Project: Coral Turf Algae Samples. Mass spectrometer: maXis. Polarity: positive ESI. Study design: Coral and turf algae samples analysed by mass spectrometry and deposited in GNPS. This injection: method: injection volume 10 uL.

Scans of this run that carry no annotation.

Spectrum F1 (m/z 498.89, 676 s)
[90.98, 54]
[158.97, 209]
[226.95, 1000]
[228.96, 56]
[294.95, 87]
[362.93, 297]
[373.21, 62]
[374.22, 56]
[381.29, 51]
[430.92, 64]
[467.29, 98]
[495.38, 61]
[496.83, 97]
[497.31, 102]

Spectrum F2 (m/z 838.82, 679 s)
[158.96, 229]
[226.95, 1000]
[362.93, 183]
[430.91, 244]
[488.88, 83]
[498.90, 102]
[515.92, 81]
[566.89, 244]
[634.88, 266]
[702.87, 372]
[738.78, 84]
[774.54, 80]
[799.56, 101]
[838.60, 140]

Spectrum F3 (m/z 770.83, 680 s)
[158.97, 206]
[226.95, 1000]
[227.95, 96]
[362.93, 474]
[430.91, 498]
[432.91, 95]
[498.90, 581]
[499.90, 80]
[502.94, 72]
[566.89, 563]
[634.88, 139]
[702.87, 141]
[767.61, 67]
[770.85, 79]

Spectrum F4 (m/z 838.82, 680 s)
[158.96, 108]
[226.95, 1000]
[227.95, 77]
[294.94, 108]
[362.93, 129]
[430.91, 190]
[431.91, 80]
[498.91, 78]
[566.89, 291]
[634.87, 94]
[702.86, 189]
[770.87, 104]
[774.55, 72]
[837.19, 107]

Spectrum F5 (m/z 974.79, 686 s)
[158.97, 306]
[226.95, 1000]
[227.96, 109]
[362.93, 304]
[363.93, 141]
[430.92, 400]
[498.90, 139]
[566.89, 184]
[567.89, 173]
[702.87, 435]
[770.85, 538]
[770.94, 141]
[838.83, 379]
[839.84, 116]

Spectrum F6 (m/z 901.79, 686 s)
[158.96, 145]
[196.97, 141]
[226.95, 1000]
[294.94, 115]
[299.92, 103]
[362.93, 241]
[430.92, 251]
[472.90, 92]
[498.90, 212]
[634.88, 103]
[702.87, 166]
[770.85, 308]
[771.86, 138]
[838.84, 208]

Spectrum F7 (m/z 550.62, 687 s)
[58.96, 80]
[226.96, 181]
[263.42, 76]
[298.35, 92]
[341.21, 88]
[362.93, 101]
[412.87, 80]
[462.87, 86]
[517.81, 84]
[540.92, 86]
[543.89, 95]
[548.83, 82]
[550.48, 88]
[550.63, 1000]

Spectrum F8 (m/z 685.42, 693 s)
[200.96, 89]
[218.91, 81]
[226.95, 116]
[243.95, 147]
[259.91, 75]
[353.27, 99]
[362.71, 101]
[616.09, 83]
[650.91, 95]
[651.48, 95]
[652.01, 170]
[683.43, 517]
[683.69, 91]
[685.44, 1000]

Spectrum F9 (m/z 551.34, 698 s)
[158.96, 113]
[162.94, 95]
[188.10, 91]
[215.09, 91]
[226.95, 157]
[315.29, 91]
[430.91, 117]
[440.96, 99]
[462.86, 91]
[543.90, 89]
[548.85, 103]
[549.35, 141]
[551.35, 1000]
[551.63, 198]

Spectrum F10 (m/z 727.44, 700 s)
[226.95, 210]
[244.14, 102]
[363.94, 106]
[395.93, 100]
[430.92, 195]
[525.86, 95]
[631.97, 111]
[685.43, 1000]
[685.79, 102]
[686.44, 644]
[686.50, 144]
[687.43, 228]
[725.62, 144]
[727.46, 442]

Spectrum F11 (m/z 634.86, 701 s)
[147.39, 55]
[158.96, 242]
[218.92, 79]
[226.95, 1000]
[294.94, 117]
[362.93, 697]
[430.92, 438]
[431.91, 63]
[498.91, 169]
[566.89, 150]
[600.89, 59]
[631.56, 70]
[634.56, 72]
[634.88, 58]

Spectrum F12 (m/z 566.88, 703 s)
[95.90, 66]
[158.97, 393]
[160.96, 62]
[226.95, 732]
[227.95, 100]
[294.94, 313]
[362.93, 1000]
[430.92, 403]
[436.89, 62]
[496.97, 74]
[498.91, 118]
[533.85, 70]
[565.37, 72]
[566.88, 61]

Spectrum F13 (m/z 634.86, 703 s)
[58.13, 70]
[114.18, 75]
[158.96, 504]
[218.95, 70]
[226.95, 1000]
[294.94, 70]
[298.91, 65]
[362.93, 812]
[363.00, 65]
[430.91, 334]
[431.92, 158]
[498.90, 188]
[566.87, 84]
[631.45, 91]

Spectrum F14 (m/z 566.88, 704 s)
[47.89, 77]
[158.96, 472]
[226.95, 1000]
[294.93, 160]
[310.31, 67]
[362.92, 782]
[364.93, 73]
[395.21, 62]
[430.91, 548]
[499.39, 57]
[532.88, 62]
[563.35, 66]
[564.33, 73]
[566.89, 74]

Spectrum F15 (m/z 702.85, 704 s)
[104.11, 61]
[138.45, 71]
[158.96, 285]
[159.97, 81]
[181.08, 66]
[226.95, 667]
[228.96, 79]
[362.92, 483]
[430.91, 1000]
[498.90, 202]
[566.89, 261]
[634.88, 115]
[669.95, 70]
[670.45, 64]

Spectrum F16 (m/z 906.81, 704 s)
[158.97, 98]
[226.95, 1000]
[294.94, 95]
[362.93, 683]
[430.92, 157]
[431.93, 188]
[498.90, 201]
[566.89, 184]
[634.88, 148]
[635.00, 91]
[702.86, 210]
[770.85, 231]
[838.84, 136]
[903.57, 98]

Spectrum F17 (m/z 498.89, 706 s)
[92.17, 53]
[126.12, 65]
[158.96, 448]
[226.95, 1000]
[227.96, 178]
[283.26, 53]
[294.94, 59]
[362.92, 259]
[373.21, 57]
[430.92, 158]
[462.76, 53]
[496.29, 53]
[496.32, 54]
[496.83, 60]

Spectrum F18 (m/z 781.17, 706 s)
[158.97, 87]
[216.92, 72]
[226.96, 159]
[295.95, 54]
[310.91, 57]
[430.91, 75]
[437.18, 56]
[443.38, 61]
[581.75, 55]
[612.43, 57]
[770.84, 54]
[779.50, 72]
[781.18, 1000]
[781.56, 100]

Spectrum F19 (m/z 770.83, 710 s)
[158.96, 246]
[226.95, 1000]
[362.93, 200]
[364.92, 95]
[430.92, 485]
[431.92, 66]
[498.90, 372]
[566.89, 353]
[634.88, 182]
[635.88, 115]
[702.85, 139]
[766.52, 68]
[767.11, 67]
[768.56, 81]

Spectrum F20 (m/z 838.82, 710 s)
[148.65, 72]
[158.96, 212]
[226.95, 1000]
[228.95, 83]
[294.93, 190]
[362.93, 152]
[430.92, 445]
[498.90, 290]
[566.89, 521]
[634.87, 262]
[702.86, 277]
[704.86, 115]
[770.85, 79]
[837.18, 107]

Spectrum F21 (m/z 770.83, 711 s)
[158.97, 272]
[226.95, 1000]
[294.94, 67]
[362.93, 180]
[363.92, 55]
[430.91, 320]
[431.95, 90]
[498.91, 575]
[499.90, 60]
[566.89, 250]
[577.48, 71]
[634.87, 150]
[702.86, 61]
[724.56, 60]

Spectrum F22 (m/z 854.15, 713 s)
[158.96, 187]
[226.95, 578]
[242.92, 164]
[243.94, 164]
[362.93, 247]
[430.91, 270]
[431.91, 164]
[447.90, 235]
[651.87, 139]
[719.86, 263]
[787.84, 149]
[851.55, 162]
[854.17, 1000]
[854.28, 134]

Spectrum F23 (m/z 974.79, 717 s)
[226.95, 1000]
[227.96, 102]
[294.94, 235]
[362.93, 391]
[363.93, 92]
[430.91, 305]
[498.90, 178]
[566.89, 216]
[634.88, 172]
[702.87, 239]
[770.86, 197]
[838.83, 220]
[839.86, 102]
[906.83, 127]

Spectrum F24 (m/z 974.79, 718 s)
[158.96, 96]
[226.95, 1000]
[362.93, 301]
[430.91, 251]
[431.92, 90]
[498.90, 180]
[566.90, 222]
[702.86, 293]
[770.86, 124]
[771.85, 149]
[804.87, 129]
[838.83, 178]
[840.84, 84]
[872.82, 96]

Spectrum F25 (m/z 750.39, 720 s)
[158.97, 86]
[226.95, 274]
[265.97, 84]
[404.94, 90]
[475.93, 88]
[508.38, 93]
[554.38, 93]
[580.81, 86]
[693.35, 90]
[709.38, 1000]
[710.38, 561]
[711.38, 576]
[712.39, 139]
[713.40, 150]

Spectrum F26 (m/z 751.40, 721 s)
[158.96, 148]
[216.93, 120]
[250.32, 70]
[362.92, 72]
[593.37, 72]
[655.31, 106]
[709.38, 1000]
[710.39, 423]
[711.38, 509]
[712.38, 213]
[713.40, 110]
[713.98, 86]
[749.53, 110]
[751.50, 93]

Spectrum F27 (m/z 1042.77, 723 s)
[83.73, 105]
[185.33, 114]
[226.95, 1000]
[227.96, 122]
[362.92, 466]
[430.91, 379]
[566.89, 231]
[634.88, 168]
[770.85, 233]
[772.87, 110]
[838.85, 233]
[839.86, 118]
[906.82, 252]
[979.31, 110]

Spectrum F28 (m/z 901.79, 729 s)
[83.37, 123]
[158.97, 211]
[226.95, 1000]
[268.95, 100]
[362.93, 431]
[430.91, 182]
[498.91, 178]
[566.88, 134]
[623.10, 102]
[626.84, 102]
[634.88, 230]
[702.87, 224]
[770.84, 171]
[838.81, 107]

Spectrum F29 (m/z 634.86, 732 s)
[90.98, 94]
[136.12, 91]
[158.96, 906]
[226.95, 1000]
[227.95, 120]
[294.94, 115]
[311.29, 87]
[362.93, 863]
[363.05, 107]
[430.91, 610]
[498.90, 285]
[507.47, 102]
[589.76, 118]
[632.42, 100]

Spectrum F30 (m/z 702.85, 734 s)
[158.96, 387]
[226.95, 888]
[227.95, 117]
[294.93, 98]
[362.93, 519]
[430.91, 1000]
[431.92, 100]
[498.90, 376]
[499.89, 65]
[500.90, 67]
[566.89, 324]
[567.89, 65]
[698.98, 108]
[699.49, 75]

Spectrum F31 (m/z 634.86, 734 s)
[158.96, 364]
[226.95, 1000]
[227.96, 69]
[294.94, 131]
[332.88, 69]
[362.92, 771]
[364.93, 92]
[382.10, 92]
[430.91, 677]
[498.90, 188]
[566.89, 77]
[567.89, 88]
[633.18, 102]
[634.87, 133]

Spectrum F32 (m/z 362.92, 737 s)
[101.29, 72]
[126.85, 65]
[158.96, 795]
[159.97, 67]
[166.98, 63]
[226.95, 1000]
[277.23, 96]
[279.19, 65]
[316.64, 86]
[360.31, 75]
[360.36, 62]
[363.17, 65]
[363.21, 101]
[363.25, 146]

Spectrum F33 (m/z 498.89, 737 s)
[158.97, 217]
[171.06, 44]
[226.95, 1000]
[227.96, 85]
[228.96, 71]
[353.90, 44]
[360.21, 46]
[362.93, 175]
[386.19, 55]
[402.30, 43]
[430.91, 84]
[497.35, 51]
[497.39, 91]
[498.80, 45]

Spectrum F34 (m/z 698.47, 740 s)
[158.97, 98]
[174.27, 64]
[226.95, 1000]
[227.96, 72]
[362.93, 147]
[420.89, 78]
[430.91, 358]
[431.92, 84]
[431.95, 63]
[498.89, 166]
[566.89, 281]
[634.87, 103]
[667.85, 76]
[698.49, 146]

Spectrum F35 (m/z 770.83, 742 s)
[90.98, 77]
[158.96, 303]
[226.95, 1000]
[228.95, 88]
[242.92, 79]
[294.94, 86]
[362.93, 363]
[430.92, 348]
[498.91, 323]
[566.89, 278]
[634.88, 184]
[702.86, 104]
[702.90, 96]
[770.47, 75]

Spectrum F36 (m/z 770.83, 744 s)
[158.97, 363]
[226.95, 1000]
[227.95, 146]
[228.96, 104]
[294.94, 159]
[296.95, 81]
[362.93, 220]
[430.92, 430]
[498.91, 491]
[499.91, 126]
[566.89, 344]
[634.87, 190]
[636.87, 81]
[770.46, 82]

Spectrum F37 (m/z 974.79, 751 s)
[158.96, 223]
[226.95, 1000]
[227.95, 165]
[228.95, 126]
[294.93, 168]
[362.92, 463]
[430.90, 448]
[498.89, 130]
[566.88, 557]
[634.87, 119]
[702.85, 416]
[703.85, 235]
[770.83, 317]
[838.82, 341]

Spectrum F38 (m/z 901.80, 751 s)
[158.96, 194]
[226.95, 1000]
[227.95, 113]
[230.92, 93]
[264.93, 101]
[362.92, 389]
[430.91, 113]
[498.90, 202]
[566.88, 153]
[634.86, 218]
[635.88, 103]
[702.85, 224]
[770.83, 236]
[901.66, 103]
